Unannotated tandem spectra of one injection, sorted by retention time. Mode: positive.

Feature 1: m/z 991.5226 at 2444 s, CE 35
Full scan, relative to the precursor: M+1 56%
<10%: m/z 326.253, 450.343, 471.330, 473.303, 524.265, 542.363, 544.342, 548.373, 613.424, 640.840, 760.416, 770.500, 805.469, 920.482
>10%: m/z 641.507, 658.416, 676.436, 788.415, 823.574, 845.421, 863.533, 973.495

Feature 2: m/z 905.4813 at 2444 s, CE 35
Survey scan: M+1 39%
<10%: m/z 471.257, 472.303, 646.453, 724.466, 740.522, 871.580, 872.554
>10%: m/z 662.572, 663.534, 664.499, 741.545, 742.507, 758.550, 759.551, 760.539, 888.792, 889.558, 890.565

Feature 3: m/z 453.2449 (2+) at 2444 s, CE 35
<10%: m/z 226.117, 323.319, 396.634, 803.540
>10%: m/z 243.996, 322.224, 362.531, 371.102, 371.869, 435.508, 436.412, 445.105, 445.939, 471.277, 584.228, 662.490, 663.505, 664.615, 740.485, 741.492, 742.497, 802.525

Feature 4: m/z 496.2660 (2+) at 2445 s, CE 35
<10%: m/z 168.942, 413.390, 461.902, 579.546, 678.403, 825.508
>10%: m/z 316.168, 412.476, 461.041, 676.441, 677.480, 823.481, 824.537

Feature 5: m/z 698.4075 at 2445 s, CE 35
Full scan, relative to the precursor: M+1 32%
<10%: m/z 226.203, 339.265, 355.310, 357.313, 450.246, 470.312, 550.386, 585.342, 680.433
>10%: m/z 454.250, 468.266, 539.431, 549.335, 567.349

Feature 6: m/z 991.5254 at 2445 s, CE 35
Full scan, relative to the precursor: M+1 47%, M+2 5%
<10%: m/z 326.214, 450.459, 471.409, 473.250, 542.324, 544.196, 548.352, 570.375, 613.488, 760.525, 770.397, 805.400, 827.505, 920.480
>10%: m/z 641.382, 658.466, 676.418, 788.510, 823.563, 845.555, 863.493, 973.640

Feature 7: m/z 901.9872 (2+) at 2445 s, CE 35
<10%: m/z 629.838, 686.836, 687.763, 696.238, 752.743, 772.651, 809.660, 837.634, 853.175, 893.878, 1064.630, 1330.757, 1388.801, 1390.761, 1429.788
>10%: m/z 695.439, 751.909, 808.840, 817.481, 818.215, 836.997, 1389.780

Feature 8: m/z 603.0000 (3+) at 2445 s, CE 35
>10%: m/z 545.607, 817.468, 818.219

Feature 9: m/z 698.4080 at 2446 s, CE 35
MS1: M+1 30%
<10%: m/z 339.242, 355.199, 470.377, 549.333, 550.310, 585.380
>10%: m/z 454.347, 468.284, 539.442, 567.319, 680.409

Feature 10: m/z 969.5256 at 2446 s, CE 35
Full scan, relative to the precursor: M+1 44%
<10%: m/z 397.207, 593.344, 610.357, 688.376, 951.540
>10%: m/z 496.379, 643.387, 706.395, 723.420, 742.459, 805.418, 822.478

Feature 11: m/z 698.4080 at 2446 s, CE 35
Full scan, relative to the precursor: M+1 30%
<10%: m/z 454.264, 469.293, 470.375, 488.226, 540.380, 550.389, 585.375, 680.415
>10%: m/z 355.272, 468.287, 539.387, 549.382, 567.364, 568.345

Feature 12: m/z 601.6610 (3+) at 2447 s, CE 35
>10%: m/z 545.621, 817.516, 818.259

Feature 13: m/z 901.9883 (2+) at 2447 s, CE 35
<10%: m/z 696.164, 808.466, 809.248, 836.965, 853.236, 893.902, 1064.664, 1388.921, 1390.785
>10%: m/z 695.450, 752.120, 817.257, 817.883, 1389.827

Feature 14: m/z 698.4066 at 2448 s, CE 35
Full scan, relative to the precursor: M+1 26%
<10%: m/z 357.254, 453.268, 470.331, 550.351, 585.388
>10%: m/z 355.200, 454.349, 468.344, 539.456, 549.402, 567.396, 680.483

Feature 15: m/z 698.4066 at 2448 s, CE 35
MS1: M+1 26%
<10%: m/z 355.240, 357.270, 454.289, 469.316, 470.365, 488.341, 540.472, 585.301
>10%: m/z 468.283, 539.388, 549.378, 550.380, 567.319, 568.337, 680.488

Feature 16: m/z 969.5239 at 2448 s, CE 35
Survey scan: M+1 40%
<10%: m/z 397.238, 593.391, 610.497, 951.445
>10%: m/z 496.380, 643.414, 706.512, 723.449, 742.423, 805.375, 822.490

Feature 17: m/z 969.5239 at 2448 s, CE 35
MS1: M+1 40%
<10%: m/z 397.176, 496.385, 593.310, 610.406, 707.463, 724.394, 743.518, 951.554
>10%: m/z 643.384, 644.394, 706.433, 723.437, 742.395, 805.437, 806.471, 822.465, 823.466

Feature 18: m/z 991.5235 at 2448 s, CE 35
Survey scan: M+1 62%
<10%: m/z 326.255, 425.378, 445.269, 450.398, 471.264, 542.382, 570.405, 613.463, 640.812, 717.438, 760.523, 770.389, 805.574, 920.555
>10%: m/z 641.425, 658.377, 676.453, 788.518, 823.434, 845.446, 863.460, 973.535

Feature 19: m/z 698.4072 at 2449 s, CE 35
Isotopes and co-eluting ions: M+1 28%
<10%: m/z 226.123, 357.232, 454.258, 469.330, 470.314, 540.356, 549.292, 585.372, 680.421
>10%: m/z 355.165, 468.242, 539.384, 550.373, 567.373, 568.365

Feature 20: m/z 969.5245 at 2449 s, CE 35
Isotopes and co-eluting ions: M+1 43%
<10%: m/z 397.233, 496.384, 593.308, 610.453, 951.581
>10%: m/z 643.379, 706.390, 723.504, 742.377, 805.373, 822.510

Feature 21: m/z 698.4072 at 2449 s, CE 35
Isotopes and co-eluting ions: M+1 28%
<10%: m/z 355.212, 356.247, 357.377, 454.265, 455.284, 468.331, 470.365, 471.333, 539.474, 551.321, 586.334
>10%: m/z 469.343, 540.409, 550.442, 567.410, 568.354, 569.298, 681.424

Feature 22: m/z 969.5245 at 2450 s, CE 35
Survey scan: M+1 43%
<10%: m/z 397.218, 496.279, 593.400, 610.232, 688.341, 707.337, 743.523, 952.581
>10%: m/z 643.385, 644.404, 706.307, 723.445, 724.439, 742.466, 805.489, 806.489, 822.456, 823.600

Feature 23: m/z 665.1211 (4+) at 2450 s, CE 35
<10%: m/z 313.238, 582.506, 587.276, 617.193, 623.957, 783.441, 1893.100
>10%: m/z 693.032, 730.688, 782.715, 831.772

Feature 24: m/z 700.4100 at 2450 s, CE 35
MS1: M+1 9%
<10%: m/z 355.200, 356.226, 454.252, 455.310, 468.374, 470.319, 471.342, 539.494, 541.518, 551.375, 586.379, 681.415
>10%: m/z 469.334, 540.420, 550.326, 567.347, 568.367, 569.433

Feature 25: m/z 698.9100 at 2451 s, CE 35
<10%: m/z 339.225, 450.286, 454.305, 470.335, 540.486, 680.416
>10%: m/z 355.177, 468.283, 539.379, 549.294, 550.335, 567.337, 568.321, 585.317

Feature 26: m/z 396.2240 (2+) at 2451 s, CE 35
<10%: m/z 166.106, 304.730, 311.154, 378.893, 387.871, 548.482, 626.542
>10%: m/z 322.239, 339.068, 378.284, 387.261, 424.063, 435.321, 452.128, 608.519

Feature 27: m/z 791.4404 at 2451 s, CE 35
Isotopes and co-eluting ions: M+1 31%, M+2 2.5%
<10%: m/z 339.111, 357.239
>10%: m/z 626.456, 644.494, 662.478, 773.545, 774.577

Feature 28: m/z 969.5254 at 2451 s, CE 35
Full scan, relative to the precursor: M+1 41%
<10%: m/z 397.248, 496.312, 593.379, 610.444, 707.437, 743.395, 951.531, 952.555
>10%: m/z 643.432, 644.412, 706.385, 723.429, 724.514, 742.433, 805.420, 806.424, 822.469, 823.497

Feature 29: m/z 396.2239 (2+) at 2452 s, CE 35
<10%: m/z 548.527
>10%: m/z 166.040, 322.264, 339.169, 378.391, 387.319, 424.044, 435.436, 452.133, 608.453

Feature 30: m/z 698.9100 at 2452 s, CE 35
<10%: m/z 355.177, 357.337, 470.356, 550.366, 585.426, 680.421
>10%: m/z 454.242, 468.253, 539.402, 549.435, 567.332, 568.401

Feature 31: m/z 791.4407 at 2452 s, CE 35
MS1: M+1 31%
<10%: m/z 339.036, 645.408
>10%: m/z 626.459, 644.479, 662.505, 773.551, 774.495

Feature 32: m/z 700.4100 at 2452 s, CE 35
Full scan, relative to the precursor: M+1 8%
<10%: m/z 355.212, 356.218, 357.292, 454.254, 455.316, 468.228, 470.374, 471.337, 539.370, 551.359, 586.343
>10%: m/z 469.303, 540.448, 550.418, 567.349, 568.299, 569.394, 681.410

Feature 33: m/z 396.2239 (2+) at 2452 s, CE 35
<10%: m/z 424.992, 436.434, 548.493
>10%: m/z 165.976, 322.266, 323.369, 339.036, 378.467, 387.287, 388.005, 423.989, 435.284, 452.129, 453.167, 608.466, 609.520

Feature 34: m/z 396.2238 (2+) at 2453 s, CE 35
<10%: m/z 548.556, 626.449
>10%: m/z 166.031, 322.234, 339.040, 378.464, 387.308, 424.132, 435.327, 452.227, 608.506

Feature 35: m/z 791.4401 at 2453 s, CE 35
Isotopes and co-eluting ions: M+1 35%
<10%: m/z 357.159, 608.385, 645.531
>10%: m/z 626.452, 644.450, 662.534, 773.528, 774.554

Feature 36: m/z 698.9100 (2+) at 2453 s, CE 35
<10%: m/z 339.239, 357.329, 454.296, 470.352, 550.411, 680.334
>10%: m/z 355.294, 468.261, 539.375, 549.366, 567.331, 568.316, 585.365

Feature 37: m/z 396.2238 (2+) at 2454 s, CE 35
<10%: m/z 304.746, 311.203, 425.071, 436.438, 548.454
>10%: m/z 166.073, 322.237, 323.281, 339.092, 378.533, 387.388, 424.034, 435.299, 452.132, 453.227, 608.442, 609.507

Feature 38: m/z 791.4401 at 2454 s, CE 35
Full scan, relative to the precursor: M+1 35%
<10%: m/z 357.103, 515.512
>10%: m/z 626.403, 627.468, 644.515, 645.494, 662.454, 663.566, 773.531, 774.507, 775.550

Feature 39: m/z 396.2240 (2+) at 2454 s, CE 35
<10%: m/z 304.658, 378.261, 378.906, 425.196, 436.406, 548.496
>10%: m/z 166.044, 322.274, 323.267, 339.050, 387.379, 424.024, 435.320, 452.139, 453.217, 608.430, 609.428

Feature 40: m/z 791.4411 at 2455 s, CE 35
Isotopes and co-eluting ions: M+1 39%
<10%: m/z 339.098, 775.577
>10%: m/z 626.460, 627.523, 644.513, 645.536, 662.521, 663.538, 773.553, 774.537

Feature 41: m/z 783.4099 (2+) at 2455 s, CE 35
<10%: m/z 244.206, 530.418, 643.810, 710.452, 1303.698
>10%: m/z 652.480, 1059.534, 1060.656, 1322.738, 1323.698

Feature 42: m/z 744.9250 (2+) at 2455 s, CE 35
<10%: m/z 314.323, 407.122, 427.456, 442.797, 498.448, 597.043, 630.412, 639.254, 657.630, 809.089, 921.982
>10%: m/z 487.256, 512.482, 513.536, 514.489, 515.356, 612.428, 647.573, 709.495, 727.455, 992.865, 1082.777

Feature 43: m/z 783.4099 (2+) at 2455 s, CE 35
<10%: m/z 244.134, 507.239, 530.399, 531.036, 643.725, 1061.605, 1303.667
>10%: m/z 652.649, 1059.597, 1060.605, 1322.732, 1323.721

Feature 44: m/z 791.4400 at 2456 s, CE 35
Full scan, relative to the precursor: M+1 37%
<10%: m/z 339.137, 357.179, 515.523
>10%: m/z 626.426, 627.517, 644.453, 645.565, 662.531, 663.522, 773.547, 774.514, 775.558

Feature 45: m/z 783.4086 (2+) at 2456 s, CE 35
<10%: m/z 244.191, 530.486, 643.706, 662.003, 1303.676, 1304.794
>10%: m/z 652.480, 1059.634, 1060.635, 1322.695, 1323.826

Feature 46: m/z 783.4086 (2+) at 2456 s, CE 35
<10%: m/z 244.098, 507.323, 530.522, 644.032, 710.614, 1061.736, 1303.624, 1304.718, 1324.754
>10%: m/z 652.585, 1059.614, 1060.607, 1322.690, 1323.738

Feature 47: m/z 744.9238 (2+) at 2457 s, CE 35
<10%: m/z 414.183, 486.431, 495.986, 499.399, 562.564, 608.230, 709.406, 726.384, 831.240, 968.596, 1139.631
>10%: m/z 232.231, 485.400, 498.626, 513.501, 514.384, 515.313, 596.499, 597.407, 630.353, 644.491, 727.531

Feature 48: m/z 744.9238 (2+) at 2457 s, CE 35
<10%: m/z 457.590, 774.508
>10%: m/z 270.222, 429.228, 484.588, 496.445, 498.651, 512.576, 515.406, 580.612, 612.423, 626.795, 646.717, 727.252, 738.696, 940.460

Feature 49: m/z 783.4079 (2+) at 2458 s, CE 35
<10%: m/z 244.167, 643.639, 710.492, 1303.709, 1304.779
>10%: m/z 530.553, 652.511, 1059.588, 1060.669, 1322.679, 1323.778

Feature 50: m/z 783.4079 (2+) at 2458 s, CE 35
<10%: m/z 244.080, 530.485, 643.716, 710.689, 1061.707
>10%: m/z 652.650, 1059.565, 1060.611, 1322.718, 1323.727

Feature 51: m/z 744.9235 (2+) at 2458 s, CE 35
>10%: m/z 343.959, 502.430, 515.756, 727.461, 728.757, 734.318

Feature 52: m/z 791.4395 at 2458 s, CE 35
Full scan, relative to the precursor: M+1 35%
<10%: m/z 609.446, 626.420, 628.570, 646.558, 776.564
>10%: m/z 627.472, 644.471, 645.524, 662.697, 663.536, 664.481, 774.498, 775.535

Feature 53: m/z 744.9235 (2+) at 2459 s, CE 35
>10%: m/z 230.436, 366.542, 476.379, 485.504, 513.281, 515.487, 575.217, 643.506, 701.454, 726.797, 727.662, 937.188, 1208.697

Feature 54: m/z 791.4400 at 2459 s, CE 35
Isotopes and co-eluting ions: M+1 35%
<10%: m/z 626.643, 628.553, 646.652, 662.705, 664.512, 776.681
>10%: m/z 627.548, 644.705, 645.543, 663.538, 774.569, 775.574

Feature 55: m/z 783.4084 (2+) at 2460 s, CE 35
<10%: m/z 507.235, 644.577, 661.786, 710.393, 711.032, 734.074, 1303.737, 1304.649, 1305.755
>10%: m/z 244.131, 530.660, 652.400, 653.082, 1059.578, 1060.618, 1061.629, 1322.705, 1323.732, 1324.707

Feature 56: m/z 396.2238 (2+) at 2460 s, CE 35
<10%: m/z 167.058, 324.316, 364.647, 454.246, 610.440
>10%: m/z 166.086, 322.239, 323.243, 339.038, 340.156, 378.969, 387.719, 388.420, 424.069, 425.086, 435.355, 436.343, 452.183, 453.143, 549.505, 608.403, 609.485

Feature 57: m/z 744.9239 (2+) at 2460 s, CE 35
<10%: m/z 839.272, 1136.360
>10%: m/z 364.974, 476.518, 512.400, 513.207, 514.680, 626.539, 670.122, 726.685, 727.422, 1241.493

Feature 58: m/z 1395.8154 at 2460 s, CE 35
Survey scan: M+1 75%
>10%: m/z 785.703, 850.717, 1180.621, 1246.829, 1351.634, 1377.478

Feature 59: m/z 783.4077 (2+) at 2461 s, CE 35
<10%: m/z 244.129, 530.554, 644.330, 710.663, 1061.589, 1304.680
>10%: m/z 652.664, 653.560, 1059.614, 1060.575, 1322.700, 1323.745, 1324.736

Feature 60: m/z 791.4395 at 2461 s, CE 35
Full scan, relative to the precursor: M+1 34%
<10%: m/z 626.443, 628.493, 776.551
>10%: m/z 627.483, 644.501, 645.475, 646.502, 662.758, 663.543, 664.524, 774.525, 775.518

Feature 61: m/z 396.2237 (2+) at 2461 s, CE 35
<10%: m/z 167.045, 324.409, 364.633, 388.909, 454.179, 610.427
>10%: m/z 166.013, 322.249, 323.258, 339.040, 340.108, 378.878, 387.853, 424.098, 425.066, 435.292, 436.360, 452.134, 453.150, 549.574, 608.514, 609.472

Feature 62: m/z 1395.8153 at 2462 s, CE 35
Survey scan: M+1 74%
>10%: m/z 660.695, 1089.000, 1294.504, 1351.397

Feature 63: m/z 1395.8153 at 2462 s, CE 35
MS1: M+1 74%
<10%: m/z 495.165, 707.317, 908.468, 996.094, 1013.636, 1245.675, 1343.209
>10%: m/z 698.530, 1009.321, 1159.839, 1222.715, 1275.233, 1281.638, 1298.930, 1301.614, 1310.034, 1345.682, 1346.428, 1364.256, 1378.727

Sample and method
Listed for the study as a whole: food metagenome, blank sample
Mass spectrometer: LTQ-FT (Thermo Fisher Scientific)
This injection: food: Cheeses (processed); organism: food metagenome
Study: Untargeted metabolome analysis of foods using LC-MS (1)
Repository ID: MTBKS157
